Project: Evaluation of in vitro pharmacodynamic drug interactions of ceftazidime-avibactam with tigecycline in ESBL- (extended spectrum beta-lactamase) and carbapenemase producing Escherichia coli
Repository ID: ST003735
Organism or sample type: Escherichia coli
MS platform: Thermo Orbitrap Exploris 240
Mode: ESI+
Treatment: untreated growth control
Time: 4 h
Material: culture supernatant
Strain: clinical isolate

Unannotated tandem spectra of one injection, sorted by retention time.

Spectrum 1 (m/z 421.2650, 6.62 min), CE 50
<mz>57.266 58.348 58.428 100.554 110.959 164.099 228.395 228.425 259.326</mz>
<y>6 8 8 7 7 8 14 100 7</y>

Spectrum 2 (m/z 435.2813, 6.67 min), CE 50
<mz>54.020 70.065 85.049 86.096 120.081 341.949 352.383</mz>
<y>49 100 51 89 94 49 47</y>

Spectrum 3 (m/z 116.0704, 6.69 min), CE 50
<mz>70.065 116.070</mz>
<y>100 21</y>

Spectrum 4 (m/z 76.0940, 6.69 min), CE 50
<mz>59.068 60.067 76.094</mz>
<y>100 15 77</y>

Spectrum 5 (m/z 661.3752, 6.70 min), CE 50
<mz>70.065 86.097 200.986 261.264</mz>
<y>100 39 33 33</y>

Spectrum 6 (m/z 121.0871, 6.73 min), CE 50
<mz>74.078 104.057 121.086</mz>
<y>100 7 24</y>

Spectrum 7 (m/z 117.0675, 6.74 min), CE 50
<mz>70.065 71.068 72.081</mz>
<y>28 100 3</y>

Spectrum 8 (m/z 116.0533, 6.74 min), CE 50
<mz>70.065</mz>
<y>100</y>

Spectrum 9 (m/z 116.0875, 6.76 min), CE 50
<mz>70.065</mz>
<y>100</y>

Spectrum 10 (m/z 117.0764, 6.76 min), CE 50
<mz>70.065 71.068 117.074</mz>
<y>28 100 26</y>

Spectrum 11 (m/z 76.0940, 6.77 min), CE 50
<mz>58.065 59.068 60.067 76.094</mz>
<y>6 100 14 85</y>

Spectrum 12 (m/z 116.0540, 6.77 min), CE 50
<mz>70.065</mz>
<y>100</y>

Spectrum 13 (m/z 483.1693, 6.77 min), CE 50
<mz>70.065 83.882 110.071 192.192</mz>
<y>26 17 100 17</y>

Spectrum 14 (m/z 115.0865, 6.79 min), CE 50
<mz>70.065</mz>
<y>100</y>

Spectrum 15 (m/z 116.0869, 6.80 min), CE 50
<mz>70.065</mz>
<y>100</y>

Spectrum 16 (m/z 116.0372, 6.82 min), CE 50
<mz>70.065</mz>
<y>100</y>

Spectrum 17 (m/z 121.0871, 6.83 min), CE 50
<mz>74.078 121.087</mz>
<y>100 19</y>

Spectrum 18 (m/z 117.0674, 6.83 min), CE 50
<mz>70.065 71.068</mz>
<y>29 100</y>

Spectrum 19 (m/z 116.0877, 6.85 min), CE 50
<mz>70.065</mz>
<y>100</y>

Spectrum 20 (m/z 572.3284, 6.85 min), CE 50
<mz>70.065 116.071 159.033 213.125</mz>
<y>100 18 11 41</y>

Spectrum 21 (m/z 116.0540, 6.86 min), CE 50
<mz>70.065</mz>
<y>100</y>

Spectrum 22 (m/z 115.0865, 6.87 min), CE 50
<mz>70.065</mz>
<y>100</y>

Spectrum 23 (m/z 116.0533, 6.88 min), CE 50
<mz>70.065</mz>
<y>100</y>

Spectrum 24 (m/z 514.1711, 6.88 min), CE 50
<mz>60.982 70.065 86.096 143.003 153.009 194.050 336.401 383.000</mz>
<y>34 100 49 28 31 44 29 28</y>

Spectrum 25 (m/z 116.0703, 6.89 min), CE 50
<mz>70.065 116.071</mz>
<y>100 23</y>

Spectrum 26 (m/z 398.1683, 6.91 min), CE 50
<mz>145.998 146.395 192.606 204.359 228.427 398.173</mz>
<y>33 35 35 32 100 34</y>

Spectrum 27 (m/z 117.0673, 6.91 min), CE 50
<mz>70.065 71.068</mz>
<y>28 100</y>

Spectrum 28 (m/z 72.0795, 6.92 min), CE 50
<mz>55.054 57.057 72.081</mz>
<y>100 14 85</y>

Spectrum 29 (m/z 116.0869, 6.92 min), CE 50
<mz>70.065</mz>
<y>100</y>

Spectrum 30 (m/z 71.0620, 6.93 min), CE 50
<mz>42.042 44.058 69.053</mz>
<y>42 100 73</y>
